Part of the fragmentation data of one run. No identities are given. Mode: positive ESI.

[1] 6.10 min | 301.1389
[91.0572, 8], [111.1106, 12], [117.9987, 9], [192.9619, 10], [225.1692, 8], [250.1307, 13], [250.9435, 10], [263.1497, 8], [272.9682, 8], [284.2379, 8], [296.9849, 10], [297.9209, 8], [299.2036, 10], [301.1384, 100]

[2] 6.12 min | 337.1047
[200.9491, 6], [201.8773, 7], [234.2599, 8], [246.0160, 6], [248.9501, 9], [251.1907, 5], [260.0345, 6], [292.9032, 6], [296.0315, 8], [296.9518, 7], [303.9598, 7], [331.2054, 9], [335.1459, 7], [337.1028, 100]

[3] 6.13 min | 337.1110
[136.0037, 56], [145.1017, 74], [152.8914, 59], [167.0364, 59], [219.9966, 68], [241.0944, 74], [268.9795, 71], [285.0659, 62], [313.1846, 100], [324.8827, 85], [331.1919, 74], [331.2196, 74], [331.9167, 94], [335.2197, 82]

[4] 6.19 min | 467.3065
[83.0875, 11], [86.0954, 8], [149.1317, 7], [162.0052, 8], [176.0174, 9], [265.1766, 8], [297.9671, 8], [406.2204, 9], [407.2466, 9], [419.2331, 7], [426.8890, 8], [438.1036, 9], [464.8007, 12], [467.3115, 100]

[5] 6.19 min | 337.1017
[82.0314, 5], [149.0247, 8], [169.0849, 9], [198.9644, 7], [220.0514, 6], [221.1537, 6], [239.0564, 7], [291.2300, 5], [313.2050, 7], [335.2169, 11], [335.2596, 6], [337.1032, 100]

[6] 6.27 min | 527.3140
[106.0522, 20], [141.1677, 8], [155.0022, 13], [172.9980, 9], [196.9040, 8], [244.8031, 10], [341.3019, 100], [342.3109, 20], [353.3092, 14], [354.2978, 17], [356.3224, 9], [421.2733, 18], [484.5534, 13], [508.2876, 9]

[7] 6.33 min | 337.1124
[186.8892, 44], [225.9390, 58], [232.9277, 51], [248.9678, 67], [251.9158, 78], [255.0240, 44], [276.0634, 100], [280.0727, 73], [295.0679, 67], [309.9586, 56], [311.1496, 51], [320.2244, 47], [328.0341, 60], [330.1827, 44]

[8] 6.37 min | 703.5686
[184.0311, 8], [184.0712, 100], [206.9668, 5], [210.8949, 4], [233.0091, 4], [439.0985, 5], [469.5364, 6], [482.9999, 5], [509.2581, 5], [520.6879, 6], [643.9827, 7], [644.0190, 13], [651.0377, 8], [676.9532, 6]

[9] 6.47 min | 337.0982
[135.0982, 68], [179.9765, 50], [189.1794, 100], [210.9318, 95], [246.9891, 73], [252.9269, 82], [289.8860, 50], [291.0417, 57], [292.2917, 45], [303.1089, 39], [331.9725, 45]

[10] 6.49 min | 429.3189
[123.0405, 8], [158.9921, 6], [171.0786, 9], [203.0491, 8], [247.0157, 10], [258.9648, 7], [270.8019, 7], [287.0611, 7], [299.9824, 9], [324.1976, 6], [366.8663, 8], [409.1286, 7], [416.0266, 8], [429.3173, 100]

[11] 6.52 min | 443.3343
[109.1026, 9], [186.9945, 10], [189.0244, 7], [220.0439, 8], [288.1544, 9], [304.3479, 9], [335.2990, 8], [339.2142, 10], [355.1100, 14], [361.2483, 8], [392.4420, 11], [424.8181, 9], [430.2228, 8], [443.3367, 100]

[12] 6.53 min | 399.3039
[137.1286, 6], [199.0694, 6], [283.2644, 7], [293.1024, 9], [329.9819, 6], [340.0360, 7], [348.0903, 7], [357.2373, 6], [358.2389, 9], [369.0084, 7], [378.0022, 12], [383.2556, 10], [397.2803, 6], [399.3071, 100]

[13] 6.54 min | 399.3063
[115.9664, 8], [134.0125, 8], [184.0703, 10], [189.0142, 7], [220.9382, 8], [319.2086, 7], [356.9672, 9], [357.8359, 8], [359.2634, 7], [367.3719, 7], [367.7680, 9], [387.0021, 21], [392.3401, 9], [399.3073, 100]

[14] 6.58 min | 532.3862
[140.0631, 23], [164.0171, 37], [207.1214, 30], [249.9088, 33], [341.2442, 30], [341.3049, 33], [350.0019, 24], [361.2620, 23], [371.0665, 23], [419.4809, 31], [492.5196, 26], [501.9967, 28], [529.2672, 25], [532.3869, 100]

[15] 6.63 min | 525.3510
[88.0387, 6], [106.0515, 24], [155.0171, 10], [173.0174, 11], [214.0360, 6], [260.0534, 15], [339.2907, 9], [341.3039, 51], [342.3058, 11], [355.3010, 7], [360.4135, 7], [421.2671, 16], [508.3008, 8], [525.3526, 100]

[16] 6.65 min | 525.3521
[88.0419, 16], [186.1299, 7], [273.6976, 8], [327.2103, 8], [339.2899, 15], [340.0125, 7], [341.3043, 84], [342.3142, 28], [421.2722, 22], [422.2767, 8], [508.3093, 25], [520.0362, 9], [522.3497, 10], [525.3527, 100]

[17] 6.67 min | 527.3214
[88.0416, 17], [106.0543, 18], [140.0692, 11], [179.1769, 10], [260.0494, 19], [339.2923, 14], [341.2997, 100], [342.3103, 21], [353.2991, 12], [353.3333, 11], [507.3233, 10], [508.3056, 32], [525.2916, 18], [525.3548, 96]

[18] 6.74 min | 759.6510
[86.0979, 4], [128.9521, 3], [138.0500, 3], [140.0775, 3], [147.1248, 3], [184.0724, 100], [185.0799, 10], [195.0333, 3], [464.2746, 3], [465.2827, 4], [667.9866, 4], [713.1168, 3], [756.5607, 4], [757.5668, 3]

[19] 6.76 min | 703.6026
[110.9784, 4], [184.0723, 100], [186.0732, 3], [265.2707, 3], [308.2976, 3], [314.2782, 4], [324.2600, 4], [355.2036, 5], [374.8436, 3], [489.1152, 5], [531.8191, 4], [591.9310, 4], [644.0114, 7], [701.5150, 8]

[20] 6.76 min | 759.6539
[120.0271, 3], [124.9964, 6], [184.0724, 100], [185.0748, 7], [237.1677, 5], [287.0062, 6], [310.3093, 3], [482.1523, 5], [657.9772, 4], [681.2153, 4], [707.9207, 3], [717.0312, 4], [756.5663, 4], [759.6464, 11]

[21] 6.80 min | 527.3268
[81.0720, 9], [106.0530, 17], [155.0138, 23], [173.0771, 9], [260.0493, 9], [339.2759, 9], [341.2666, 10], [341.3038, 100], [342.2988, 17], [354.3007, 14], [430.8816, 8], [524.3396, 11], [524.8558, 11], [525.3724, 10]

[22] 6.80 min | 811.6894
[113.1285, 4], [168.0682, 7], [176.0796, 4], [184.0730, 100], [185.0801, 10], [186.0774, 5], [212.2039, 4], [264.2718, 9], [273.0529, 4], [283.7425, 4], [552.5435, 9], [610.8281, 4], [630.6276, 7], [792.6635, 6]

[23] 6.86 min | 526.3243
[85.1056, 10], [88.0368, 17], [106.0516, 15], [256.8800, 12], [339.2850, 18], [341.3021, 100], [342.3015, 11], [354.3001, 13], [366.1502, 9], [421.2169, 12], [421.2879, 23], [508.3058, 19], [524.2901, 10], [526.3168, 38]

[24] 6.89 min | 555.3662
[144.0693, 22], [154.9428, 18], [184.0675, 21], [198.9765, 23], [311.2571, 21], [358.0236, 21], [371.2444, 26], [375.7625, 23], [414.3043, 21], [427.3243, 32], [449.2966, 23], [523.0837, 22], [537.2682, 22], [555.3740, 100]

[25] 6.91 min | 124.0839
[123.0881, 30], [123.8697, 10], [124.0389, 6], [124.0879, 100], [124.1660, 7]

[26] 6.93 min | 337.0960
[88.0438, 76], [119.0882, 50], [133.9921, 76], [137.1160, 97], [242.1283, 59], [269.1375, 47], [278.2374, 53], [286.2204, 59], [309.1290, 100], [330.2312, 62], [332.2235, 65], [335.1716, 79]

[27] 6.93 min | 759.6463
[80.9520, 7], [104.1051, 5], [184.0731, 100], [185.0767, 12], [354.1597, 6], [410.2718, 5], [513.2617, 5], [519.2913, 5], [586.9354, 5], [597.0612, 8], [704.8484, 6], [717.4432, 5], [757.3054, 5], [759.6398, 19]

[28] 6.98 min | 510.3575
[106.0781, 6], [111.1181, 10], [119.0922, 7], [135.1110, 8], [142.0255, 100], [143.0270, 7], [147.1190, 6], [161.1349, 6], [243.2045, 6], [341.3060, 7], [369.3476, 43], [370.3580, 23], [460.0778, 6], [490.9359, 6]

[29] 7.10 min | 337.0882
[80.9479, 66], [96.0785, 69], [101.0009, 69], [121.0521, 81], [135.0066, 59], [182.1047, 87], [214.1206, 69], [225.0349, 66], [278.2533, 69], [319.2931, 100], [335.1863, 78]

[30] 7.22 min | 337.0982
[80.9467, 45], [153.8226, 100], [221.1589, 97], [313.0589, 47], [331.2103, 79], [335.1653, 61]

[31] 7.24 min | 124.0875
[83.0641, 5], [84.9640, 4], [116.9680, 4], [124.0879, 100]

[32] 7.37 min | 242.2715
[84.0832, 100], [85.1027, 71], [192.1826, 79]

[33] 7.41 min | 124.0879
[114.9608, 5], [124.0877, 100]

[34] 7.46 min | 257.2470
[82.9494, 7], [83.0490, 4], [83.0758, 4], [85.1067, 8], [89.0629, 6], [103.0779, 4], [113.0900, 5], [123.1172, 5], [125.0976, 6], [139.0931, 4], [143.1055, 6], [216.2067, 5], [228.1962, 5], [257.2452, 100]

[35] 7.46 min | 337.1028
[162.9014, 4], [174.1010, 4], [177.1484, 5], [191.1795, 6], [208.0879, 5], [215.8722, 5], [281.1794, 5], [308.9008, 5], [313.1728, 5], [319.2235, 5], [321.2636, 4], [331.2163, 27], [335.2567, 6], [337.1031, 100]

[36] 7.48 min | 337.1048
[123.0176, 3], [126.0898, 4], [152.0781, 6], [164.8650, 4], [172.1399, 4], [207.0934, 3], [214.8232, 3], [221.1004, 4], [308.8985, 5], [313.2051, 8], [331.2127, 13], [332.2172, 7], [337.1045, 100]

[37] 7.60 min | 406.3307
[85.1018, 8], [119.0872, 6], [124.9976, 6], [162.9999, 8], [184.0746, 18], [184.8831, 9], [210.9845, 6], [248.9044, 7], [264.2662, 10], [360.3341, 11], [361.3048, 6], [392.7945, 6], [404.3241, 7], [406.3303, 100]

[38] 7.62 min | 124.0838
[80.0516, 7], [83.0653, 5], [108.0444, 3], [124.0875, 100]

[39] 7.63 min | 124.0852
[83.0630, 4], [112.0261, 5], [116.9701, 4], [124.0867, 100]

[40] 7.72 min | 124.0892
[83.0636, 6], [116.9480, 7], [116.9689, 8], [124.0866, 100]

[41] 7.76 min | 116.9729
[74.9384, 50], [92.9464, 41], [94.9432, 100], [112.9575, 28], [116.9714, 53]

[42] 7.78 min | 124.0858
[83.0617, 5], [84.0647, 5], [96.0583, 5], [115.9685, 6], [124.0862, 100]

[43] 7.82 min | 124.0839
[83.0630, 3], [110.9563, 2], [115.9604, 3], [116.9709, 2], [124.0874, 100]

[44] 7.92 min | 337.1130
[90.9772, 68], [109.1040, 57], [112.0852, 81], [137.0560, 70], [175.1070, 76], [213.8500, 59], [218.8686, 78], [242.8135, 51], [290.8825, 76], [310.9135, 95], [318.2027, 68], [335.2042, 100]

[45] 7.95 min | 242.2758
[85.1002, 77], [128.0709, 77], [130.0666, 100], [148.0766, 71], [167.8526, 58], [169.1949, 97], [175.0345, 68], [184.8716, 94], [236.8824, 74]

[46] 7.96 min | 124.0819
[83.0601, 100], [97.0279, 40], [101.9456, 63], [116.9668, 88]

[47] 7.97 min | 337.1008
[82.9488, 4], [118.8764, 5], [135.8678, 4], [186.0679, 6], [201.1566, 4], [237.1121, 3], [242.8491, 4], [286.8657, 4], [298.3127, 4], [308.8987, 3], [335.1723, 4], [337.1042, 100]

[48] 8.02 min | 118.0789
[76.9321, 79], [94.9438, 100], [112.9499, 92]

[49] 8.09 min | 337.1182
[82.9409, 42], [90.9805, 54], [169.0344, 42], [215.0877, 40], [256.2595, 100], [308.8948, 42], [317.1226, 44], [319.2768, 62]

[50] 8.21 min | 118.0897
[76.9350, 13], [77.9241, 2], [118.0865, 100]

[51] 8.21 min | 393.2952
[81.0711, 7], [149.0219, 100], [150.0306, 12], [167.0264, 6], [173.0697, 5], [184.0746, 5], [184.8825, 9], [186.8873, 7], [279.1547, 5], [280.1529, 7], [295.9970, 5], [326.8171, 4], [391.2111, 8], [393.2966, 17]

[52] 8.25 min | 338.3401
[84.0887, 9], [85.1038, 9], [90.9796, 8], [97.0662, 18], [97.1033, 17], [107.9672, 8], [134.9931, 10], [198.1804, 9], [242.8634, 13], [254.2743, 8], [303.3034, 14], [321.3253, 13], [322.3245, 8], [338.3385, 100]

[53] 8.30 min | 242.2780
[85.1070, 60], [172.1091, 40], [175.9398, 40], [184.8931, 100], [203.1273, 38], [213.8672, 38], [215.1303, 46], [225.1049, 52], [226.1519, 72], [230.8536, 46]

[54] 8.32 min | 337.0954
[93.0695, 67], [97.1031, 100], [109.1023, 83], [123.1210, 97], [125.0938, 80], [130.9995, 73], [146.9085, 100], [194.1067, 77], [201.8632, 70], [208.8672, 60], [226.2602, 100], [240.2287, 57], [291.2000, 77], [316.9801, 77]

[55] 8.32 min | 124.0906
[83.0614, 1], [84.0608, 2], [94.0668, 2], [102.9484, 1], [115.9617, 6], [116.9583, 1], [116.9738, 2], [124.0869, 100]

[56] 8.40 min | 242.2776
[85.1021, 100], [141.0914, 41], [171.0875, 28], [181.0855, 48], [184.8893, 57], [220.8745, 38]

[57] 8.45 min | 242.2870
[184.8854, 11], [185.0728, 5], [208.8833, 4], [216.1166, 5], [217.8778, 5], [226.0934, 4], [233.8997, 5], [242.2836, 100]

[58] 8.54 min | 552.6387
[137.1348, 8], [184.8876, 7], [190.9028, 11], [208.9190, 8], [265.1407, 7], [284.8133, 7], [295.2297, 7], [298.3414, 17], [342.7654, 7], [344.9416, 7], [371.1575, 7], [550.6312, 100], [550.6928, 13], [552.6397, 13]

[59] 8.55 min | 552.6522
[90.9793, 5], [184.8905, 15], [266.7115, 6], [267.2789, 5], [282.8958, 6], [284.2654, 5], [297.2397, 6], [299.2943, 5], [315.2924, 6], [327.1963, 5], [352.9597, 6], [504.3123, 6], [550.4522, 6], [550.6265, 100]

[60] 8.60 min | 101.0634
[94.9443, 100]

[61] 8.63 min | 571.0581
[80.9498, 16], [117.0906, 14], [134.9767, 16], [164.0008, 16], [200.9516, 29], [267.1262, 16], [285.8145, 17], [354.8104, 16], [514.2805, 17], [520.6364, 19], [563.0234, 24], [568.5622, 37], [568.8959, 15], [571.0544, 100]

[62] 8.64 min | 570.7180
[120.9701, 8], [171.1762, 11], [185.8850, 8], [200.9479, 14], [300.2885, 9], [389.2372, 9], [405.1088, 11], [566.5535, 10], [566.9248, 9], [568.4217, 10], [568.5046, 8], [568.5497, 15], [568.5840, 17], [570.7188, 100]

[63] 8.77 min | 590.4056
[90.9794, 10], [229.8211, 8], [236.2330, 16], [263.2336, 9], [264.2680, 79], [282.2784, 16], [352.7970, 10], [354.7966, 11], [558.5584, 9], [576.5773, 23], [587.5492, 100], [588.5026, 9], [588.5533, 37], [590.3970, 32]

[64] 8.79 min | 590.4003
[184.8854, 16], [236.2390, 12], [264.2679, 54], [265.2619, 7], [282.2801, 10], [310.3112, 7], [311.2970, 6], [420.7826, 5], [474.7305, 6], [501.7991, 6], [576.5702, 37], [587.5487, 100], [588.5488, 27], [590.4041, 36]

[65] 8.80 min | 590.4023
[184.8876, 14], [226.9493, 7], [264.2652, 82], [265.2678, 7], [284.8125, 10], [320.8562, 10], [326.8114, 5], [352.8090, 6], [557.6932, 6], [576.5732, 48], [587.5479, 100], [588.3751, 6], [588.5509, 40], [590.4000, 79]

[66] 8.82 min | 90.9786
[79.0047, 100], [88.0081, 72]

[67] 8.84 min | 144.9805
[103.9576, 2], [117.9555, 2], [121.9665, 100], [131.9626, 10], [144.9816, 35]

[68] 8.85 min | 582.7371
[90.9796, 61], [117.0908, 100], [184.8869, 68], [208.9157, 55], [248.8540, 61], [273.1882, 50], [280.8907, 74], [282.2781, 76], [283.2673, 52], [291.2216, 90], [311.8440, 56], [364.1284, 61], [369.7907, 65], [429.2180, 56]

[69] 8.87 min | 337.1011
[121.0777, 5], [127.0586, 7], [151.0955, 7], [185.8864, 5], [197.0388, 5], [271.0784, 5], [278.2102, 6], [308.8994, 6], [335.1945, 8], [337.1029, 100]

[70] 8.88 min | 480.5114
[82.9473, 8], [107.9638, 6], [140.0658, 13], [197.0726, 6], [227.0904, 9], [242.9996, 4], [298.3346, 4], [317.0626, 8], [342.7692, 5], [344.7588, 6], [352.7931, 8], [367.7526, 5], [464.1674, 6], [480.5157, 100]

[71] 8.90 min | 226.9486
[77.0068, 6], [90.9781, 100], [148.8841, 8], [158.9398, 4], [158.9616, 30], [161.9376, 7], [163.9549, 12], [179.9727, 10], [186.1205, 7], [211.0959, 7]

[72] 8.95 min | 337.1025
[95.0427, 7], [103.0618, 8], [169.0325, 5], [170.0388, 7], [184.8798, 10], [200.9563, 8], [246.0048, 9], [308.9099, 10], [335.1719, 5], [335.2256, 9], [337.1016, 100]

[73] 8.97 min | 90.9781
[88.0056, 100]

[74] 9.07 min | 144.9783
[117.9780, 3], [121.9363, 2], [121.9654, 100], [122.9691, 2], [123.9650, 9], [129.9245, 2], [131.9622, 11], [144.9798, 22]

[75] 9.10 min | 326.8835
[90.9781, 100], [158.9610, 23], [159.9647, 16], [190.8970, 8], [215.1848, 6], [230.8814, 8], [240.9046, 6], [251.9118, 8], [255.1358, 9], [260.0331, 6], [261.8977, 8], [265.1396, 7], [279.9081, 19], [279.9745, 11]

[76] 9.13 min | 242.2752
[85.1019, 100], [107.9669, 48], [137.9663, 38], [147.0955, 39], [172.9874, 38], [174.9365, 38], [184.8863, 97]

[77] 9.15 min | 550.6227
[80.9488, 49], [90.9825, 37], [184.8875, 52], [188.0318, 45], [216.9216, 100], [296.3429, 45], [298.3402, 75], [299.3451, 73], [303.8323, 49], [438.7044, 40], [448.3209, 49], [485.3478, 61], [488.6516, 46], [548.6276, 54]

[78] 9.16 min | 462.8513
[90.9774, 53], [98.0711, 8], [158.9647, 24], [182.8936, 7], [202.1605, 10], [225.8771, 8], [226.9470, 100], [231.0932, 7], [252.1917, 7], [254.0454, 7], [256.9547, 8], [297.0945, 8], [346.7949, 8], [394.9285, 11]

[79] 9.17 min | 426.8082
[90.9780, 100], [184.8913, 14], [190.8328, 7], [190.8988, 30], [208.9093, 14], [226.9537, 25], [233.0256, 6], [242.2838, 6], [258.8662, 7], [258.8869, 12], [299.1518, 7], [336.3282, 7], [342.7631, 9], [369.7977, 8]

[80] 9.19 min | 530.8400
[80.9516, 5], [90.9774, 13], [158.9670, 20], [184.8851, 10], [190.9078, 6], [191.8611, 6], [209.9099, 8], [210.9115, 6], [226.8698, 6], [226.9516, 100], [227.9501, 5], [294.9569, 5], [362.9218, 6], [397.0256, 6]

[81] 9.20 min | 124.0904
[81.0424, 1], [83.0611, 1], [124.0868, 100]

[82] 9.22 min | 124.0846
[83.0596, 3], [115.9594, 1], [116.9718, 1], [124.0862, 100]

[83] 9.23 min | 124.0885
[82.0705, 2], [83.0623, 1], [124.0866, 100]

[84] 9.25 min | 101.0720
[83.0884, 7], [98.0084, 13], [101.0719, 100]

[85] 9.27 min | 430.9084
[90.9776, 25], [107.9541, 8], [115.9682, 8], [140.0687, 7], [158.9640, 42], [184.8958, 23], [205.1276, 12], [226.9490, 100], [233.0742, 9], [252.8506, 8], [288.7806, 10], [388.8717, 9], [414.1247, 11], [429.3166, 13]

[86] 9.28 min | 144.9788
[121.9656, 100], [123.9625, 7], [131.9625, 11], [144.9803, 19]

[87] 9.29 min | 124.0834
[83.0648, 1], [107.0620, 1], [107.9936, 1], [115.9711, 1], [116.9697, 1], [124.0870, 100]

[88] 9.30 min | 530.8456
[90.9782, 28], [158.9631, 25], [184.8889, 11], [190.8998, 11], [191.9069, 12], [192.8804, 8], [200.9450, 6], [226.9476, 100], [267.1788, 6], [284.8123, 11], [305.1677, 7], [320.8610, 6], [360.9434, 7], [393.0090, 6]

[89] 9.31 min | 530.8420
[87.0485, 6], [90.9776, 18], [107.9690, 9], [138.0641, 5], [158.9596, 20], [190.8980, 11], [208.9147, 7], [226.9492, 100], [227.9581, 10], [264.0159, 7], [294.9480, 6], [296.8622, 6], [362.9273, 13], [530.8483, 7]

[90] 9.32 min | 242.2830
[85.1029, 8], [143.9697, 3], [184.8869, 11], [199.0998, 3], [228.8922, 7], [242.2818, 100]

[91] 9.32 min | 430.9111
[90.9788, 12], [91.9819, 8], [110.1000, 8], [158.9601, 27], [159.9664, 8], [208.9123, 6], [226.9476, 100], [258.8839, 6], [294.9377, 6], [318.8567, 7], [333.2680, 7], [429.1683, 7], [429.2756, 7], [429.3152, 7]

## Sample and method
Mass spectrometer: impact
Method: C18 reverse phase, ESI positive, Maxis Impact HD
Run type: blank
Project: Malawi Legume Study
